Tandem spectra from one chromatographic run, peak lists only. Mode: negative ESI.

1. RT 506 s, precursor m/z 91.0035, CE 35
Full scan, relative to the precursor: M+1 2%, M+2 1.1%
57.702   0.953
58.355   0.956
58.553   0.958
66.145   1.000
71.860   0.937
77.298   0.964

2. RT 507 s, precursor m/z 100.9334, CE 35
83.931   0.540
86.036   0.254
90.982   0.228
100.933   1.000

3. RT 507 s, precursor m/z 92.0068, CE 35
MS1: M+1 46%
51.079   0.750
52.997   0.973
56.991   0.851
60.002   0.993
64.909   0.825
64.969   0.766
74.880   0.827
76.007   0.847
81.104   0.810
82.094   0.927
82.096   0.970
82.866   0.684
82.942   0.923
82.951   0.873
83.057   0.812
86.027   0.840
89.108   1.000

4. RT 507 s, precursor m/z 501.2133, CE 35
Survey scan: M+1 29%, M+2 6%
59.014   1.000
91.108   0.680
107.897   0.729
114.104   0.652
173.045   0.632
178.816   0.679
244.767   0.657
355.165   0.731
413.071   0.797
424.919   0.829
455.207   0.843
462.152   0.834
484.826   0.785

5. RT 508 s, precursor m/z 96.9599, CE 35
60.956   0.026
78.959   0.478
79.957   0.469
96.960   1.000

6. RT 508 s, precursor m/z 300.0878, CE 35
108.045   0.299
149.978   0.021
149.987   0.023
182.044   0.062
184.059   0.048
199.051   0.100
200.055   0.277
209.035   0.065
210.039   0.315
211.048   0.146
212.054   0.363
237.030   0.094
238.034   1.000
255.041   0.028
256.044   0.335
256.098   0.027
282.025   0.024
300.087   0.088

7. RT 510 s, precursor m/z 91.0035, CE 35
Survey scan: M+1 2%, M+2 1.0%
53.321   0.973
58.857   0.923
79.426   0.866
85.483   0.916
86.916   1.000

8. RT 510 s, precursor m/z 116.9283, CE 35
73.029   0.055
99.925   1.000
100.926   0.033
116.928   0.887

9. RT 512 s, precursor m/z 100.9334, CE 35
57.034   0.378
83.931   0.698
100.933   1.000

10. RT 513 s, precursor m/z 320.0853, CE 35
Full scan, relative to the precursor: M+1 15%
68.931   0.088
96.960   0.125
116.928   0.145
141.825   0.071
174.955   0.128
254.743   0.105
276.059   0.112
288.059   0.266
305.061   0.848
320.085   1.000

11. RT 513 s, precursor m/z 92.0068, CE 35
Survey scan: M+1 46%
50.832   0.901
51.851   0.998
52.670   0.961
58.419   1.000
64.938   0.964

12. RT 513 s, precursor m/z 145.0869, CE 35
83.931   0.040
99.081   0.090
99.926   0.108
100.933   1.000
101.934   0.040
115.920   0.022
116.928   0.033
145.087   0.037

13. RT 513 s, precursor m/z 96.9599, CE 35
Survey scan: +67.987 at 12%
57.003   0.024
78.959   0.501
79.957   0.450
96.960   1.000

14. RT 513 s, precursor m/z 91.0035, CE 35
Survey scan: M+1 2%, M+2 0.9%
59.031   0.807
62.285   0.797
62.627   0.832
69.189   0.780
83.826   1.000
84.734   0.793

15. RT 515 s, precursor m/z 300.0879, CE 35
108.045   0.165
182.043   0.067
184.059   0.040
199.051   0.092
200.054   0.277
209.035   0.070
210.039   0.307
211.048   0.121
212.054   0.339
237.030   0.112
238.034   1.000
255.041   0.040
256.045   0.329
256.098   0.036
300.087   0.073

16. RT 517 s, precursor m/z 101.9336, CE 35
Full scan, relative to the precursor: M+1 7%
52.451   0.825
61.846   1.000
71.055   0.879
78.313   0.896
78.790   0.931
81.538   0.803
84.607   0.933
95.002   0.956

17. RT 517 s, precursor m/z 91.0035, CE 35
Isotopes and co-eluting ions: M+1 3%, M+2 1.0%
58.834   0.807
78.597   0.896
79.090   0.914
83.714   0.759
85.399   0.997
87.390   1.000

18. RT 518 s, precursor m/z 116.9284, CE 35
73.029   0.045
99.925   1.000
100.926   0.029
116.928   0.771

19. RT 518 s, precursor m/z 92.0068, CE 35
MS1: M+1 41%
51.162   0.889
54.616   0.789
54.749   1.000
73.407   0.762
84.891   0.780
86.467   0.968
88.642   0.847
89.403   0.899

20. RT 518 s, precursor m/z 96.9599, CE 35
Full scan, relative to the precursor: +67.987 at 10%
51.962   0.026
78.959   0.457
79.957   0.420
96.960   1.000

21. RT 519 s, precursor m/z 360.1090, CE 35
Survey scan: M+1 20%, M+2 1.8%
61.988   1.000
74.024   0.099
173.537   0.050

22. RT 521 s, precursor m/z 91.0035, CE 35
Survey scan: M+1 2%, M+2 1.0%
52.393   0.939
53.240   0.784
54.224   0.910
60.455   0.751
68.226   0.840
70.384   1.000
74.299   0.883
80.564   0.784

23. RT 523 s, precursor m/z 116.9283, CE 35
73.029   0.047
99.925   1.000
100.926   0.032
116.928   0.769

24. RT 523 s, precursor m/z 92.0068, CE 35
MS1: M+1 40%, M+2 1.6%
53.602   1.000
60.916   0.944
61.667   0.985
87.389   0.858

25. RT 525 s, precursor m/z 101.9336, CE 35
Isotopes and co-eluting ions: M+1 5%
57.429   0.924
71.674   0.890
75.709   0.926
78.097   0.971
80.353   0.955
94.470   1.000

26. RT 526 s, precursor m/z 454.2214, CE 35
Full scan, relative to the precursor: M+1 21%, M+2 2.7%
61.988   0.063
62.964   0.152
93.041   0.052
149.951   0.052
149.958   0.073
149.967   0.069
149.976   0.078
149.985   0.105
149.993   0.057
150.002   0.098
150.010   0.056
150.083   0.060
151.016   0.604
181.027   1.000
323.837   0.065
339.302   0.058

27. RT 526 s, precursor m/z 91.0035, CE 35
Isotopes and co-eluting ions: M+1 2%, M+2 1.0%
54.875   1.000
55.166   0.774
83.299   0.708
88.902   0.838

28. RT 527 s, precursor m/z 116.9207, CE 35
73.029   0.055
99.925   1.000
100.926   0.039

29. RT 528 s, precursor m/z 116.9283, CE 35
73.029   0.039
99.925   1.000
100.926   0.033
116.928   0.844

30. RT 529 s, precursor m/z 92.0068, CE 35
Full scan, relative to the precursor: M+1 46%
60.446   1.000
66.819   0.916
74.663   0.970
84.635   0.829

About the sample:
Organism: Homo sapiens
Instrument: Thermo Fusion Tribrid Orbitrap
Sample: treatment: after FMT-AID; material: colon biopsy; clinical group: ulcerative colitis; sample source: Biopsy; factor: Post-FMT; chromatography: Reversed phase; ACQUITY UPLC CSH C18 (100 x 1 mm, 1.7 um)
Project: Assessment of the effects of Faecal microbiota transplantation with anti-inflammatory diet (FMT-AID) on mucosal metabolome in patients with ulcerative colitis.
